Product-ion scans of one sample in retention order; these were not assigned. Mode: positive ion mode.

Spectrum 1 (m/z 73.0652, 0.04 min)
-----
	73.0653;100
	66.4842;8
	60.2609;10
	57.0342;8
	56.0500;14
	55.0549;38
	50.4297;7
-----

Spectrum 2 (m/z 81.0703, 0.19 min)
-----
	81.0702;100
	79.0547;70
	72.9135;7
-----

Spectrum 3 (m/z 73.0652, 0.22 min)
-----
	73.0652;100
	60.5809;9
	59.4127;8
	56.0502;21
	55.0548;23
	53.3887;8
-----

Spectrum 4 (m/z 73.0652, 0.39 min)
-----
	73.0652;100
	56.0501;27
-----

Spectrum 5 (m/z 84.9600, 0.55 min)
-----
	84.9600;9
	67.0546;8
	67.0171;100
	66.0424;24
	56.9654;46
-----

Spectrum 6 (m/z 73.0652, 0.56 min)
-----
	73.0650;100
	56.0500;14
	55.0549;19
	53.0466;13
-----

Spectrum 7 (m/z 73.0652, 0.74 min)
-----
	73.0653;100
	56.4651;4
	56.0502;22
	55.0548;35
-----

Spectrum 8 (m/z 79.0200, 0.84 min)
-----
	79.0217;100
	76.7396;6
	71.1075;6
	67.5103;11
	63.9985;49
	61.0114;17
	60.7283;5
	58.5052;7
	56.9655;92
	53.3311;5
-----

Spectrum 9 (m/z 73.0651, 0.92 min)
-----
	73.0653;100
	71.3310;5
	69.3670;5
	62.1580;5
	59.1814;6
	56.0500;13
	55.0549;28
-----

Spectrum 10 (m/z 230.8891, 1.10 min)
-----
	221.1235;18
	213.9217;4
	213.0973;7
	208.9560;19
	203.1121;100
	203.0745;6
	191.0585;6
	190.9447;4
	189.0778;6
	189.0432;6
	188.9552;13
	177.0966;32
	175.0810;7
	175.0449;23
	163.0273;15
	159.0867;18
	147.0498;5
	145.0161;6
	131.0551;8
	129.0543;7
	111.0439;4
	84.9600;24
-----

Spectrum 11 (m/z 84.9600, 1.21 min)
-----
	84.9601;43
	67.0170;2
	56.9655;100
-----

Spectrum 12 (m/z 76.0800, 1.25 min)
-----
	76.0761;37
	59.0736;36
	58.0658;100
	56.9655;3
-----

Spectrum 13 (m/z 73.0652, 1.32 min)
-----
	73.0654;48
	58.0658;21
	56.9655;100
	55.0549;28
-----

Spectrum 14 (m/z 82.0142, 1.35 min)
-----
	82.0142;29
	80.0349;30
	71.0296;100
	62.0245;2
	58.9985;8
	56.9654;4
-----

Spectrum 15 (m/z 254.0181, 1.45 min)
-----
	254.0194;2
	237.1344;3
	210.9764;6
	195.1121;52
	194.1282;9
	171.0230;2
	156.0764;32
	123.0551;100
	110.0712;25
	90.0551;3
-----

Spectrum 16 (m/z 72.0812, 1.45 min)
-----
	72.0813;100
	63.1728;2
	61.5233;2
	58.0657;2
	57.0580;23
	56.3611;1
	56.0501;10
	55.0549;57
	53.4190;2
	53.0392;3
-----

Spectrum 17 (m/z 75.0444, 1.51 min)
-----
	75.0446;2
	59.0736;36
	58.0658;100
	57.0342;17
	56.9654;3
-----

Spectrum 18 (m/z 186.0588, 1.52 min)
-----
	186.0580;81
	106.1115;5
	105.1103;42
	104.1070;100
	86.0968;4
-----

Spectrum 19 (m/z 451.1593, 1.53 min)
-----
	268.1031;11
	185.0664;3
	184.0632;100
	136.0614;34
	104.1070;15
-----

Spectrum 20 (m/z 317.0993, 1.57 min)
-----
	185.0664;5
	184.0632;100
	134.0444;10
	116.0342;3
	104.1071;14
	88.0396;5
	74.0242;3
-----

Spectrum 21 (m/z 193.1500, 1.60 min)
-----
	184.0628;15
	164.9838;5
	119.0897;3
	118.0861;100
	104.1070;3
	76.0761;3
-----

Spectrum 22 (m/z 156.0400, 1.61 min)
-----
	156.0415;100
	149.0122;1
	131.0012;1
	130.0626;1
	129.0308;1
	126.0253;1
	120.0252;3
	112.0522;3
	111.0205;5
	110.0713;25
	105.0203;2
	104.1071;1
	97.0648;1
	93.0699;1
	84.0153;1
	81.0702;1
	74.0968;15
	69.0702;1
	69.0338;1
	67.0546;1
	55.0546;1
-----

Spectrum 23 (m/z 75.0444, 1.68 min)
-----
	75.0445;7
	71.6304;4
	69.6102;4
	65.7247;3
	62.9041;4
	59.0737;38
	58.0659;100
	57.0342;87
	56.9655;4
	51.5377;5
	51.4908;3
-----

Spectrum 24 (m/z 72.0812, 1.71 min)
-----
	72.0812;100
	64.2968;4
	61.9337;4
	60.2615;4
	57.0603;4
	57.0578;27
	56.0501;4
	55.5413;4
	55.0549;65
	53.3863;3
	53.0392;4
-----

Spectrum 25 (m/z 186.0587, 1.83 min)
-----
	186.0580;77
	144.0656;2
	106.1119;2
	105.1103;40
	104.1070;100
	86.0969;2
-----

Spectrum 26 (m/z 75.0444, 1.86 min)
-----
	75.0445;15
	59.0736;21
	58.0658;68
	57.0342;100
	56.9654;10
	50.6357;3
-----

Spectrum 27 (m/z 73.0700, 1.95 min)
-----
	65.3710;15
	64.6914;17
	56.0501;39
	55.0548;100
-----

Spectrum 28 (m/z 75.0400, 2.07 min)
-----
	72.9173;4
	69.8844;3
	59.0734;9
	58.0658;46
	57.0342;100
	56.9654;5
	53.0720;3
	51.8240;3
-----

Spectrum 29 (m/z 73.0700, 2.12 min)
-----
	60.4984;40
	59.1093;43
	56.0501;40
	55.0548;100
	51.9398;36
	50.2612;38
-----

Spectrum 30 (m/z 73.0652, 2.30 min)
-----
	73.0653;100
	63.0822;6
	62.2758;5
	56.0501;12
	55.0548;43
	52.5722;5
-----

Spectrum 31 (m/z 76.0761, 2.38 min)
-----
	76.0762;36
	59.0735;42
	58.0658;100
	56.9655;78
	51.3179;5
-----

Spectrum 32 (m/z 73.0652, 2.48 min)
-----
	73.0653;100
	65.2575;8
	56.0502;14
	55.0549;45
	53.8859;6
	50.6353;5
-----

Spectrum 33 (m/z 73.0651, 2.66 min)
-----
	73.0652;100
	56.9652;7
	56.0500;16
	55.0548;43
-----

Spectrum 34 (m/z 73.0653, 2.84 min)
-----
	73.0652;100
	67.0610;6
	56.9654;10
	56.0502;8
	55.0550;47
	54.5524;5
-----

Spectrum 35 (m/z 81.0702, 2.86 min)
-----
	81.0702;100
	79.0546;77
	53.0392;5
-----

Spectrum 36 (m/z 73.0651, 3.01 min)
-----
	73.0654;100
	64.1283;6
	60.5630;5
	60.3656;6
	56.9654;10
	56.0500;16
	55.0549;37
-----

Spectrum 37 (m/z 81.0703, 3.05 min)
-----
	81.0703;100
	79.0547;52
	59.9628;3
	54.8973;3
	53.0392;4
-----

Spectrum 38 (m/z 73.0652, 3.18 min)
-----
	73.0653;100
	61.5666;5
	57.2864;4
	56.9655;6
	56.0502;10
	55.0549;45
	54.7664;4
	54.2526;4
-----

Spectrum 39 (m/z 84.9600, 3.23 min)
-----
	84.9600;23
	67.0549;8
	67.0172;100
	66.0426;9
	56.9655;54
-----

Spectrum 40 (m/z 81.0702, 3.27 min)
-----
	81.0703;100
	79.0547;69
	56.9654;5
	53.0393;6
-----

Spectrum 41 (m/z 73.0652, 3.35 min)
-----
	73.0652;100
	60.2927;5
	56.9732;6
	56.9654;6
	56.0502;11
	55.0548;48
	54.4359;6
-----

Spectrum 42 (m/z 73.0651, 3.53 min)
-----
	73.0653;100
	67.0415;6
	60.2608;7
	58.4969;6
	56.9653;7
	56.5755;6
	56.0501;29
	55.0548;50
-----

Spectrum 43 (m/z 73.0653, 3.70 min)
-----
	73.0654;100
	63.8309;11
	56.9654;18
	56.0500;21
	55.0548;52
	53.1197;10
-----

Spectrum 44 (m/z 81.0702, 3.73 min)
-----
	81.0702;100
	79.0546;72
-----

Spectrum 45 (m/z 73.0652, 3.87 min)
-----
	73.0652;100
	57.0601;11
	56.0501;14
	55.0549;18
	53.7448;12
	50.0866;10
-----

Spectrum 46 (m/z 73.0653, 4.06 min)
-----
	73.0653;100
	61.8670;6
	56.0502;11
	55.0548;48
-----

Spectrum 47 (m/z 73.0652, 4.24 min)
-----
	73.0652;100
	59.8344;10
	57.0414;8
	56.0501;12
	55.0548;44
	53.1284;10
-----

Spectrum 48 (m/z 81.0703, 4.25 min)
-----
	81.0702;100
	79.0546;61
-----

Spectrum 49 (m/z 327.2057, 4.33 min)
-----
	327.2047;40
	246.0790;3
	230.9844;3
	223.7885;2
	162.0908;3
	121.0646;68
	103.0395;5
	98.9844;100
	95.9405;2
	72.9141;2
	59.0499;3
-----

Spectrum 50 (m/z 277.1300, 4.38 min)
-----
	158.0530;4
	157.0492;100
	139.0024;3
	133.0492;9
	129.0181;14
	115.0390;19
	114.0914;4
	111.0079;4
	105.0184;4
-----

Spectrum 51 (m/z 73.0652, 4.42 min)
-----
	73.0654;100
	64.7326;6
	63.4672;7
	58.8960;7
	56.0501;17
	55.0550;63
	54.6053;7
	53.4839;7
	51.1551;7
-----

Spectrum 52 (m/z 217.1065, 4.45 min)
-----
	217.1052;78
	199.0958;5
	183.1011;12
	176.9840;13
	174.0837;5
	173.0803;79
	158.9738;9
	155.0698;82
	132.9942;8
	129.0694;18
	129.0550;8
	111.1168;64
	111.0441;41
	101.0598;11
	95.0857;5
	89.0600;18
	83.0857;5
	83.0497;15
	73.0653;9
	69.0704;100
	57.0704;5
	55.0548;5
-----

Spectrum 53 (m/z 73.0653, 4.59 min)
-----
	73.0652;100
	70.3673;8
	64.2743;8
	60.4603;6
	56.0500;8
	55.0548;37
	54.8861;7
	53.4195;7
-----

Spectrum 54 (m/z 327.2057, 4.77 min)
-----
	327.2054;29
	255.1476;3
	216.1743;3
	208.0256;3
	192.0421;3
	188.1176;3
	121.0646;50
	118.0968;3
	116.0050;3
	103.0392;12
	98.9843;100
-----

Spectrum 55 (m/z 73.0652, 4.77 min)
-----
	73.0653;100
	69.8951;8
	68.4292;8
	63.3835;8
	60.3524;8
	56.9654;10
	56.4071;8
	56.0503;13
	55.0549;21
	54.5567;7
-----

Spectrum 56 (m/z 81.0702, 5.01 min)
-----
	81.0702;100
	79.0546;54
	56.9655;6
-----

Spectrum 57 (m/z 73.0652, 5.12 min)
-----
	73.0653;100
	71.2898;7
	65.6834;7
	56.9654;9
	56.0502;16
	55.0549;42
	51.3186;7
-----

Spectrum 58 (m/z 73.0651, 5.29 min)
-----
	73.0653;100
	63.9400;7
	57.0340;7
	56.9655;12
	56.7158;5
	56.0501;13
	55.0548;46
	53.0389;7
	52.1306;5
-----

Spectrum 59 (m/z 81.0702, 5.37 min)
-----
	81.0703;100
	79.0546;74
	76.0194;4
	53.0393;5
-----

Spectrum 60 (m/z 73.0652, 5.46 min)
-----
	73.0652;100
	68.6991;5
	63.8923;5
	57.0341;8
	56.9652;10
	56.0501;8
	55.0549;43
	54.8079;5
-----

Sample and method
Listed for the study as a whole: Bacteria, Fungi
Mass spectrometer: Q Exactive Plus
Sample: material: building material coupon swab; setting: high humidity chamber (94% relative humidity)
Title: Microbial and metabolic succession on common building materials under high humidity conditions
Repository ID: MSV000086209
